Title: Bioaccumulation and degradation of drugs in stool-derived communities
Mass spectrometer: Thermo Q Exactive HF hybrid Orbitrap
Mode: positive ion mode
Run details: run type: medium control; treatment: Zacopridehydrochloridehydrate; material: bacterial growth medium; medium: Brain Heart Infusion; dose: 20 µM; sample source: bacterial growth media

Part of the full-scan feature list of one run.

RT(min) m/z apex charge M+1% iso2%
2.64 220.131 3.3e5 - - -
2.65 276.156 4.2e6 1 12 -
2.65 337.679 2.4e6 2 36 -
2.65 282.142 2.0e6 - - -
2.65 504.246 1.6e6 1 29 -
2.65 447.228 1.2e6 - - -
2.65 171.077 9.6e5 - - -
2.65 259.129 9.3e5 - - -
2.65 368.229 8.2e5 - - -
2.65 280.130 7.5e5 - - -
2.65 535.251 7.1e5 - - -
2.65 466.207 5.9e5 - - -
2.65 400.198 5.2e5 - - -
2.65 507.212 4.6e5 - - -
2.65 352.152 4.4e5 - - -
2.65 74.928 4.2e5 - - -
2.65 351.166 3.9e5 - - -
2.65 525.303 3.6e5 - - -
2.65 557.275 3.6e5 - - -
2.65 201.087 3.5e5 - - -
2.65 239.103 4.4e6 1 12 -
2.65 237.090 3.8e6 - - -
2.65 347.156 2.0e6 - - -
2.65 130.050 1.6e6 - - -
2.65 194.165 1.3e6 - - -
2.65 400.219 1.2e6 - - -
2.65 433.194 1.1e6 - - -
2.65 216.098 1.1e6 - - -
2.65 74.927 8.6e5 - - -
2.65 147.076 8.1e5 - - -
2.65 519.314 8.0e5 - - -
2.65 104.582 7.0e5 - - -
2.65 65.039 6.7e5 - - -
2.65 114.103 6.1e5 - - -
2.65 177.089 5.7e5 - - -
2.65 848.930 5.5e5 2 87 -
2.65 65.040 5.1e5 - - -
2.65 340.198 5.1e5 - - -
2.65 110.060 4.6e5 - - -
2.65 168.585 4.2e5 - - -
2.65 251.223 4.0e5 - - -
2.65 107.061 3.9e5 - - -
2.65 627.371 3.7e5 - - -
2.65 107.063 3.3e5 - - -
2.66 440.251 4.6e6 1 22 -
2.66 130.086 3.2e6 - - -
2.66 112.076 2.5e6 - - -
2.66 158.081 2.0e6 - - -
2.66 133.074 1.7e6 - - -
2.66 436.217 1.7e6 - - -
2.66 528.266 1.6e6 - - -
2.66 391.230 1.5e6 - - -
2.66 559.321 1.4e6 - - -
2.66 350.138 1.4e6 - - -
2.66 307.161 1.1e6 - - -
2.66 254.186 9.9e5 - - -
2.66 198.074 9.6e5 - - -
2.66 445.229 8.4e5 - - -
2.66 234.145 7.1e5 - - -
2.66 805.419 6.9e5 - - -
2.66 315.155 6.2e5 - - -
2.66 300.167 5.8e5 - - -
2.66 318.130 5.6e5 - - -
2.66 265.059 5.6e5 - - -
2.66 227.101 5.1e5 - - -
2.66 812.452 5.0e5 - - -
2.66 500.271 4.7e5 - - -
2.66 272.172 4.6e5 - - -
2.66 472.325 3.7e5 - - -
2.67 331.198 4.4e6 1 18 -
2.67 248.132 3.7e6 - - -
2.67 619.328 2.2e6 1 32 -
2.67 264.101 2.1e6 - - -
2.67 128.071 1.4e6 - - -
2.67 374.138 1.2e6 - - -
2.67 201.123 1.1e6 - - -
2.67 164.092 9.3e5 - - -
2.67 342.214 9.2e5 - - -
2.67 852.497 7.9e5 - - -
2.67 531.277 7.9e5 - - -
2.67 464.214 6.0e5 - - -
2.67 114.066 6.0e5 - - -
2.67 129.055 5.5e5 - - -
2.67 402.235 5.5e5 - - -
2.67 474.256 5.3e5 - - -
2.67 773.431 5.3e5 - - -
2.67 444.318 4.7e5 - - -
2.67 310.669 4.4e5 - - -
2.67 69.812 3.7e5 - - -
2.67 293.161 3.7e5 - - -
2.67 300.156 3.6e5 - - -
2.67 61.782 3.5e5 - - -
2.67 359.265 4.5e6 1 18 -
2.67 198.087 4.2e6 - - -
2.67 373.281 3.1e6 1 26 -
2.67 527.246 2.8e6 1 24 -
2.67 279.101 2.5e6 - - -
2.67 281.113 2.2e6 1 20 -
2.67 465.282 2.0e6 1 20 -
2.67 401.203 1.6e6 - - -
2.67 366.164 1.5e6 - - -
2.67 458.261 1.4e6 - - -
2.67 262.129 1.3e6 - - -
2.67 266.187 9.4e5 - - -
2.67 314.171 8.4e5 - - -
2.67 488.272 8.1e5 - - -
2.67 215.103 7.7e5 - - -
2.67 340.150 6.8e5 - - -
2.67 254.111 6.5e5 - - -
2.67 131.082 6.1e5 - - -
2.67 388.207 5.6e5 - - -
2.67 412.183 5.6e5 - - -
2.67 590.303 5.5e5 - - -
2.67 433.229 5.4e5 - - -
2.67 202.123 5.2e5 - - -
2.67 255.145 5.1e5 - - -
2.67 767.357 4.9e5 - - -
2.67 423.235 4.9e5 - - -
2.67 86.044 4.5e5 - - -
2.67 111.044 4.0e5 - - -
2.67 363.197 3.2e5 - - -
2.68 157.061 2.1e6 - - -
2.68 562.254 1.5e6 1 40 -
2.68 195.113 9.2e5 - - -
2.68 275.124 8.1e5 - - -
2.68 407.265 7.5e5 - - -
2.68 266.160 5.5e5 - - -
2.68 498.340 3.8e5 - - -
2.68 591.336 3.6e5 - - -
2.68 511.288 3.5e5 - - -
2.68 337.150 3.5e5 - - -
2.69 306.166 4.1e6 1 11 -
2.69 233.150 1.9e6 - - -
2.69 268.127 1.5e6 - - -
2.69 546.277 1.2e6 - - -
2.69 133.061 9.1e5 - - -
2.69 325.149 8.3e5 - - -
2.69 388.135 8.2e5 - - -
2.69 589.319 6.9e5 - - -
2.69 499.288 5.5e5 - - -
2.69 242.114 5.1e5 - - -
2.69 411.224 3.7e5 - - -
2.69 316.178 3.6e5 - - -
2.69 423.198 2.2e6 1 16 -
2.69 271.129 1.8e6 - - -
2.69 280.202 1.6e6 - - -
2.69 118.061 1.5e6 - - -
2.69 276.138 9.9e5 - - -
2.69 527.282 9.7e5 - - -
2.69 472.240 7.7e5 - - -
2.69 491.283 6.8e5 - - -
2.69 61.536 4.7e5 - - -
2.69 857.425 4.7e5 - - -
2.69 61.537 3.7e5 - - -
2.69 265.086 3.5e5 - - -
2.70 290.171 4.4e6 - - -
2.70 497.272 4.4e6 1 26 -
2.70 437.203 4.4e6 1 29 -
2.70 528.231 3.0e6 1 28 -
2.70 83.061 2.3e6 - - -
2.70 277.140 1.6e6 - - -
2.70 333.177 1.6e6 - - -
2.70 374.203 1.5e6 - - -
2.70 635.284 1.3e6 1 37 -
2.70 418.230 1.0e6 - - -
2.70 67.289 9.1e5 - - -
2.70 270.158 8.5e5 - - -
2.70 530.295 8.2e5 - - -
2.70 382.245 8.2e5 - - -
2.70 508.239 8.1e5 - - -
2.70 363.151 7.9e5 - - -
2.70 565.262 7.7e5 - - -
2.70 199.108 7.6e5 - - -
2.70 391.219 7.2e5 - - -
2.70 460.240 6.9e5 - - -
2.70 462.256 6.7e5 - - -
2.70 212.103 6.5e5 - - -
2.70 67.291 6.4e5 - - -
2.70 586.320 6.0e5 - - -
2.70 385.208 5.9e5 - - -
2.70 459.245 5.2e5 - - -
2.70 425.251 5.1e5 - - -
2.70 367.198 4.5e5 - - -
2.70 563.304 4.3e5 - - -
2.70 660.356 4.3e5 - - -
2.70 485.272 4.3e5 - - -
2.70 239.114 4.1e5 - - -
2.70 524.246 3.8e5 - - -
2.71 755.394 3.5e6 1 40 13
2.71 315.166 3.3e6 - - -
2.71 214.119 2.0e6 - - -
2.71 362.192 1.5e6 - - -
2.71 244.166 6.9e5 - - -
2.71 492.267 6.3e5 - - -
2.71 251.114 6.0e5 - - -
2.71 451.266 6.0e5 - - -
2.71 432.246 5.9e5 - - -
2.71 443.225 5.0e5 - - -
2.71 504.266 4.1e5 - - -
2.71 577.335 4.0e5 - - -
2.71 206.102 4.0e5 - - -
2.71 372.188 3.8e5 - - -
2.71 478.250 3.6e5 - - -
2.71 466.228 3.7e6 1 22 -
2.71 456.318 2.4e6 1 21 -
2.71 84.045 1.9e6 - - -
2.71 278.117 1.5e6 - - -
2.71 646.341 1.1e6 - - -
2.71 665.314 8.5e5 - - -
2.71 415.219 8.0e5 - - -
2.71 471.256 7.2e5 - - -
2.71 671.351 6.7e5 - - -
2.71 377.203 6.3e5 - - -
2.71 419.243 6.3e5 - - -
2.71 425.107 6.0e5 - - -
2.71 892.446 5.8e5 2 102 -
2.71 336.179 5.4e5 - - -
2.71 330.166 5.2e5 - - -
2.71 259.141 5.1e5 - - -
2.71 558.290 4.6e5 - - -
2.71 210.043 4.4e5 - - -
2.71 273.145 4.2e5 - - -
2.71 81.017 4.0e5 - - -
2.71 461.225 3.9e5 - - -
2.71 503.283 3.7e5 - - -
2.71 549.289 3.6e5 - - -
2.71 120.435 3.5e5 - - -
2.72 348.177 3.5e6 1 17 -
2.72 184.072 2.6e6 - - -
2.72 311.124 1.4e6 - - -
2.72 337.161 1.3e6 - - -
2.72 288.156 1.1e6 - - -
2.72 545.236 9.6e5 - - -
2.72 373.256 9.4e5 - - -
2.72 879.457 8.7e5 - - -
2.72 419.214 8.6e5 - - -
2.72 506.235 8.6e5 - - -
2.72 513.340 8.1e5 - - -
2.72 529.298 7.5e5 - - -
2.72 170.165 7.5e5 - - -
2.72 296.124 6.8e5 - - -
2.72 297.108 6.2e5 - - -
2.72 227.139 5.7e5 - - -
2.72 143.082 5.4e5 - - -
2.72 775.398 5.1e5 - - -
2.72 448.240 5.1e5 - - -
2.72 393.178 4.4e5 - - -
2.72 384.176 4.2e5 - - -
2.72 98.060 3.7e5 - - -
2.73 304.150 4.0e6 1 14 -
2.73 134.081 1.9e6 - - -
2.73 422.214 1.7e6 1 22 -
2.73 95.061 1.5e6 - - -
2.73 381.187 1.3e6 - - -
2.73 421.256 7.9e5 - - -
2.73 260.124 6.4e5 - - -
2.73 609.229 5.2e5 - - -
2.73 272.124 5.0e5 - - -
2.73 174.087 3.4e5 - - -
2.73 813.436 4.5e6 1 47 12
2.73 430.230 3.7e6 1 21 -
2.73 390.187 3.5e6 1 18 -
2.73 244.647 2.3e6 2 33 -
2.73 488.288 1.8e6 1 31 -
2.73 571.309 1.8e6 1 38 -
2.73 662.326 1.4e6 1 37 -
2.73 359.193 1.1e6 - - -
2.73 868.405 1.0e6 1 46 -
2.73 284.197 9.8e5 - - -
2.73 152.057 7.3e5 - - -
2.73 193.132 7.3e5 - - -
2.73 387.151 6.6e5 - - -
2.73 409.219 5.8e5 - - -
2.73 835.418 5.6e5 - - -
2.73 413.203 5.2e5 - - -
2.73 274.152 4.6e5 - - -
2.73 148.043 4.6e5 - - -
2.73 438.235 4.1e5 - - -
2.73 352.198 3.7e5 - - -
2.73 382.161 3.6e5 - - -
2.74 357.177 4.5e6 1 15 -
2.74 376.172 2.9e6 - - -
2.74 91.552 2.8e6 - - -
2.74 528.266 2.5e6 1 29 -
2.74 110.072 2.2e6 - - -
2.74 212.176 2.0e6 - - -
2.74 91.554 1.9e6 - - -
2.74 301.151 1.8e6 - - -
2.74 450.256 1.8e6 - - -
2.74 416.287 1.6e6 1 19 -
2.74 458.225 1.5e6 - - -
2.74 251.150 1.5e6 - - -
2.74 478.230 1.4e6 1 23 -
2.74 516.267 1.1e6 1 29 -
2.74 393.250 9.9e5 - - -
2.74 338.135 9.2e5 - - -
2.74 559.327 9.2e5 1 36 -
2.74 282.182 8.5e5 - - -
2.74 515.283 8.5e5 - - -
2.74 430.302 7.3e5 - - -
2.74 158.118 6.8e5 - - -
2.74 269.124 6.7e5 - - -
2.74 458.309 5.5e5 - - -
2.74 406.182 5.2e5 - - -
2.74 472.204 5.1e5 - - -
2.74 224.113 5.0e5 - - -
2.74 288.166 4.7e5 - - -
2.74 223.156 4.6e5 - - -
2.74 91.803 4.4e5 - - -
2.74 373.136 3.8e5 - - -
2.74 424.193 3.7e5 - - -
2.74 349.161 3.3e5 - - -
2.74 579.866 3.3e5 - - -
2.75 266.186 4.5e6 1 17 -
2.75 157.097 1.7e6 - - -
2.75 316.151 1.3e6 - - -
2.75 129.102 1.3e6 - - -
2.75 275.135 1.2e6 - - -
2.75 64.702 8.2e5 - - -
2.75 386.203 7.1e5 - - -
2.75 474.329 5.7e5 - - -
2.75 322.143 5.5e5 - - -
2.75 638.424 5.5e5 - - -
2.75 234.124 5.1e5 - - -
2.75 64.703 4.6e5 - - -
2.75 354.079 4.5e5 - - -
2.75 182.985 4.4e5 - - -
2.75 484.267 4.2e5 - - -
2.75 292.103 3.5e5 - - -
2.75 310.140 2.9e6 1 18 -
2.75 231.111 1.8e6 - - -
2.75 595.320 1.6e6 1 32 -
2.75 263.114 1.4e6 - - -
2.75 543.277 1.1e6 - - -
2.75 375.239 1.1e6 - - -
2.75 284.122 8.9e5 - - -
2.75 328.198 8.4e5 - - -
2.75 218.114 7.9e5 - - -
2.75 295.249 5.9e5 - - -
2.75 240.171 5.8e5 - - -
2.75 654.862 5.4e5 2 61 -
2.75 490.251 3.9e5 - - -
2.75 302.146 3.4e5 - - -
2.76 360.150 2.8e6 - - -
2.76 573.314 2.6e6 1 28 -
2.76 357.250 1.9e6 - - -
2.76 361.208 1.1e6 - - -
2.76 659.336 1.0e6 - - -
2.76 179.128 9.5e5 - - -
2.76 360.269 9.2e5 - - -
2.76 562.272 7.9e5 - - -
2.76 438.254 7.5e5 - - -
2.76 279.145 6.4e5 - - -
2.76 265.130 5.9e5 - - -
2.76 326.135 5.9e5 - - -
2.76 447.209 4.5e5 - - -
2.76 557.293 4.1e5 - - -
2.77 374.689 4.4e6 2 66 -
2.77 334.161 4.1e6 1 16 -
2.77 336.228 3.7e6 1 20 -
2.77 142.098 3.4e6 - - -
2.77 345.250 2.6e6 - - -
2.77 422.250 1.7e6 - - -
2.77 557.366 1.6e6 1 31 -
2.77 687.333 1.5e6 2 78 -
2.77 446.225 1.2e6 - - -
2.77 287.117 1.2e6 - - -
2.77 385.256 8.0e5 - - -
2.77 718.362 7.1e5 - - -
2.77 254.648 6.9e5 - - -
2.77 248.113 5.5e5 - - -
2.77 376.191 4.3e5 - - -
2.77 274.176 4.2e5 - - -
2.77 465.165 4.4e6 1 22 -
2.77 368.230 2.9e6 1 19 -
2.77 253.093 2.7e6 - - -
2.77 64.526 2.2e6 - - -
2.77 233.150 1.9e6 - - -
2.77 653.362 1.6e6 - - -
2.77 331.099 1.5e6 - - -
2.77 304.161 1.5e6 - - -
2.77 357.188 1.4e6 - - -
2.77 188.035 1.4e6 - - -
2.77 722.318 1.3e6 1 51 -
2.77 432.208 1.2e6 - - -
2.77 180.087 1.0e6 - - -
2.77 74.024 9.1e5 - - -
2.77 499.259 6.9e5 2 49 -
2.77 253.129 6.7e5 - - -
2.77 75.027 6.5e5 - - -
2.77 404.756 5.6e5 - - -
2.77 129.139 4.8e5 - - -
2.77 429.731 4.2e5 - - -
2.78 149.027 4.6e6 - - -
2.78 231.098 2.5e6 - - -
2.78 364.162 2.3e6 - - -
2.78 345.177 1.9e6 - - -
2.78 383.204 1.8e6 - - -
2.78 502.251 1.6e6 - - -
2.78 487.217 1.3e6 - - -
